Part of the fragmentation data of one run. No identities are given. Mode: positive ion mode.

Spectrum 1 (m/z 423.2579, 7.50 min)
m/e | Abundance [%]
---: | ---:
180.993 | 100
152.998 | 49
162.982 | 37
199.004 | 16
134.987 | 12
181.997 | 5
237.057 | 4

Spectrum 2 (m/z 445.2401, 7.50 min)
m/e | Abundance [%]
---: | ---:
443.342 | 100
445.240 | 25
389.177 | 12
315.102 | 9
179.071 | 8
259.039 | 7
333.113 | 6
371.167 | 2
343.171 | 2
390.180 | 2

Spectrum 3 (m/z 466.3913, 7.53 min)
m/e | Abundance [%]
---: | ---:
89.062 | 100
133.088 | 98
180.992 | 44
177.115 | 31
85.104 | 29
252.171 | 20
71.088 | 18
283.180 | 16
134.093 | 11
199.004 | 11
90.065 | 10
431.253 | 9
162.982 | 8
195.128 | 8
161.068 | 7
183.214 | 6
239.155 | 6
389.263 | 5

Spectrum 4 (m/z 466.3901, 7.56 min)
m/e | Abundance [%]
---: | ---:
89.062 | 100
133.089 | 92
177.115 | 29
85.103 | 19
283.181 | 15
180.993 | 12
71.089 | 8
252.172 | 7
107.071 | 7
239.150 | 6
195.125 | 6
431.249 | 5
237.055 | 4
90.064 | 4
87.046 | 4
105.036 | 4
117.096 | 4
141.167 | 4

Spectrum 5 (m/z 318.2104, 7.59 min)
m/e | Abundance [%]
---: | ---:
318.210 | 100
251.084 | 53
149.061 | 40
207.058 | 36
150.066 | 32
277.101 | 25
233.072 | 21
105.036 | 20
163.031 | 19
205.094 | 19
227.109 | 18
161.067 | 16
183.080 | 15
106.038 | 14
181.042 | 13
225.069 | 13
189.049 | 13
139.054 | 9

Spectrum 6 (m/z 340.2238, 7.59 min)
m/e | Abundance [%]
---: | ---:
105.036 | 100
340.225 | 100
163.078 | 91
251.084 | 35
207.057 | 28
277.102 | 28
233.074 | 19
338.114 | 19
249.121 | 16
183.083 | 16
161.068 | 16
318.214 | 15
163.029 | 14
181.041 | 13
225.069 | 10
145.019 | 9
227.110 | 9
321.124 | 8

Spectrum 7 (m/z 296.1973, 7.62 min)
m/e | Abundance [%]
---: | ---:
296.197 | 100
251.085 | 69
207.057 | 67
277.101 | 56
233.074 | 56
161.068 | 50
205.095 | 40
163.030 | 39
183.080 | 37
181.039 | 26
197.016 | 24
215.025 | 21
139.055 | 21
225.070 | 19
274.181 | 13
189.048 | 12
179.004 | 12
145.019 | 11

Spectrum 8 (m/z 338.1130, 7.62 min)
m/e | Abundance [%]
---: | ---:
338.114 | 100
105.037 | 60
251.085 | 45
215.027 | 39
227.109 | 32
233.075 | 22
197.015 | 21
321.130 | 20
274.188 | 19
318.216 | 18

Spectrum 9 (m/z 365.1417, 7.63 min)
m/e | Abundance [%]
---: | ---:
365.142 | 100
362.738 | 15
197.016 | 14
105.035 | 12
215.028 | 10
233.074 | 9
251.079 | 9
277.100 | 9
362.253 | 7
243.102 | 6
321.128 | 6
163.037 | 5
207.053 | 5
267.063 | 5

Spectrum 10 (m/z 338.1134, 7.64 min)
m/e | Abundance [%]
---: | ---:
338.112 | 100
105.035 | 56
251.086 | 33
183.082 | 31
150.985 | 30
215.024 | 29
277.101 | 26
227.105 | 22
207.058 | 19
163.080 | 19
161.066 | 18
197.015 | 18

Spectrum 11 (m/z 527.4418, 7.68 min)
m/e | Abundance [%]
---: | ---:
525.359 | 100
525.861 | 54
133.088 | 33
89.061 | 22
177.116 | 17
327.207 | 13
509.409 | 6
183.214 | 4
85.102 | 3
134.091 | 3
221.142 | 2
328.212 | 2
271.265 | 2

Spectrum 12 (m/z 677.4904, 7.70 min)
m/e | Abundance [%]
---: | ---:
677.490 | 100
365.141 | 81
337.109 | 44
366.144 | 13
338.114 | 7

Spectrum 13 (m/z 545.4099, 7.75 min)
m/e | Abundance [%]
---: | ---:
545.410 | 100
337.109 | 15
233.080 | 3
338.110 | 3
543.393 | 2
193.055 | 1

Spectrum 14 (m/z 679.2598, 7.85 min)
m/e | Abundance [%]
---: | ---:
365.141 | 100
677.489 | 54
337.109 | 43
366.144 | 21
338.112 | 9
367.143 | 2

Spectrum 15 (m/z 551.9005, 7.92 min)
m/e | Abundance [%]
---: | ---:
549.385 | 100
117.093 | 96
175.136 | 80
337.108 | 42
89.062 | 41
81.034 | 41
339.115 | 39
133.086 | 39
447.310 | 39
390.256 | 37
157.102 | 35
255.161 | 34
313.208 | 34
550.387 | 34
149.058 | 30
523.350 | 30
331.214 | 30
338.108 | 30

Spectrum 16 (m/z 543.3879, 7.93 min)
m/e | Abundance [%]
---: | ---:
337.111 | 100
117.092 | 31
447.300 | 28
175.135 | 27
389.255 | 21
505.338 | 18
133.087 | 17
233.087 | 17
331.214 | 17
313.203 | 15
89.060 | 12
157.126 | 11
429.287 | 10
233.178 | 9
332.216 | 9
506.344 | 8
371.247 | 7
487.322 | 7

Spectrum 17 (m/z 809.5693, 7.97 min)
m/e | Abundance [%]
---: | ---:
809.570 | 100
495.261 | 3
337.116 | 3
177.116 | 2
89.063 | 2
133.084 | 2
365.133 | 2
497.273 | 2
807.577 | 2

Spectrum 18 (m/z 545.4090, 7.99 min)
m/e | Abundance [%]
---: | ---:
545.408 | 100
337.109 | 22
233.080 | 4
338.111 | 2
447.296 | 1
389.257 | 1
115.076 | 1
313.201 | 1
543.394 | 1
117.091 | 1
505.349 | 1
543.336 | 1
337.024 | 1

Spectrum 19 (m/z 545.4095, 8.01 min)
m/e | Abundance [%]
---: | ---:
545.409 | 100
337.109 | 21
338.115 | 3
233.081 | 2
543.392 | 1
389.252 | 1
313.201 | 1
149.060 | 1
338.077 | 1
115.077 | 1
89.055 | 1
289.259 | 1
336.916 | 1
267.050 | 1

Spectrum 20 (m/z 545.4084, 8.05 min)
m/e | Abundance [%]
---: | ---:
337.108 | 100
545.411 | 79
115.077 | 17
338.109 | 14
233.082 | 14
311.185 | 5
387.245 | 4
543.388 | 3
369.236 | 3
267.055 | 3

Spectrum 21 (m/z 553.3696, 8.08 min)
m/e | Abundance [%]
---: | ---:
553.368 | 100
550.384 | 16
551.379 | 7
115.078 | 7
550.635 | 5
387.237 | 4
133.087 | 3
550.885 | 3
311.191 | 3
337.107 | 3

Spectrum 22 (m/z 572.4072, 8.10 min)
m/e | Abundance [%]
---: | ---:
337.109 | 100
261.114 | 51
365.142 | 37
175.135 | 11
117.094 | 11
338.112 | 7
262.115 | 5
366.137 | 5
569.389 | 4
447.305 | 4
233.178 | 3
233.082 | 3
339.112 | 3
149.062 | 3
267.067 | 3
389.255 | 3
99.082 | 3
505.337 | 3

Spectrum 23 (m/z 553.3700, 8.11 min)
m/e | Abundance [%]
---: | ---:
553.371 | 100
550.635 | 17
337.111 | 10
550.389 | 9
551.634 | 7
115.076 | 6
261.115 | 5
177.113 | 4

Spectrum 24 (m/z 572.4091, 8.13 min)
m/e | Abundance [%]
---: | ---:
337.109 | 100
261.114 | 48
117.092 | 35
365.140 | 32
338.113 | 15
175.136 | 13
233.178 | 9
505.339 | 8
331.211 | 7
313.203 | 6
389.254 | 6
447.298 | 6
487.327 | 5
255.161 | 5
366.142 | 5
262.114 | 5
233.078 | 5
371.239 | 5

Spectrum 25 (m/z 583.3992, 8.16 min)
m/e | Abundance [%]
---: | ---:
583.399 | 100
337.107 | 3
117.093 | 2
580.387 | 2
175.134 | 2
389.257 | 2
580.891 | 1
505.337 | 1
233.178 | 1
447.299 | 1
267.159 | 1
331.216 | 1
133.090 | 1
563.383 | 1
371.241 | 1
581.390 | 1
313.196 | 1
558.017 | 1

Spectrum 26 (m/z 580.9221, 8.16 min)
m/e | Abundance [%]
---: | ---:
117.093 | 100
175.134 | 97
233.177 | 55
267.157 | 52
337.108 | 48
447.295 | 46
505.338 | 39
563.386 | 35
389.251 | 33
371.246 | 30
331.215 | 24
506.346 | 22
99.081 | 22
176.140 | 21
313.206 | 21
338.112 | 21
115.077 | 20
157.110 | 20

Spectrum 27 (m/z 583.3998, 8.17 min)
m/e | Abundance [%]
---: | ---:
583.400 | 100
267.161 | 3
175.135 | 2
580.890 | 2
117.092 | 2
505.340 | 2
563.385 | 2
337.110 | 2
447.303 | 2
580.396 | 1
389.256 | 1
331.211 | 1
313.196 | 1
365.143 | 1
149.062 | 1
581.391 | 1
371.244 | 1
186.129 | 1

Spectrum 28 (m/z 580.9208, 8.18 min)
m/e | Abundance [%]
---: | ---:
117.093 | 100
337.107 | 84
505.341 | 54
175.135 | 51
233.178 | 47
389.258 | 45
267.161 | 41
447.290 | 41
331.212 | 35
506.338 | 32
157.104 | 31
115.076 | 30
313.203 | 29
157.124 | 27
255.159 | 27
563.378 | 26
448.307 | 24
371.244 | 23

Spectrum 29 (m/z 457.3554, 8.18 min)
m/e | Abundance [%]
---: | ---:
457.355 | 100
149.063 | 21
105.034 | 4
337.107 | 4

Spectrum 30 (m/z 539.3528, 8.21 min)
m/e | Abundance [%]
---: | ---:
539.355 | 100
87.047 | 10
516.349 | 10
498.290 | 8
337.105 | 8
497.280 | 8
89.064 | 6
516.859 | 6
115.073 | 5

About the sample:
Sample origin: Homo sapiens
Mass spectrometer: maXis
Preparation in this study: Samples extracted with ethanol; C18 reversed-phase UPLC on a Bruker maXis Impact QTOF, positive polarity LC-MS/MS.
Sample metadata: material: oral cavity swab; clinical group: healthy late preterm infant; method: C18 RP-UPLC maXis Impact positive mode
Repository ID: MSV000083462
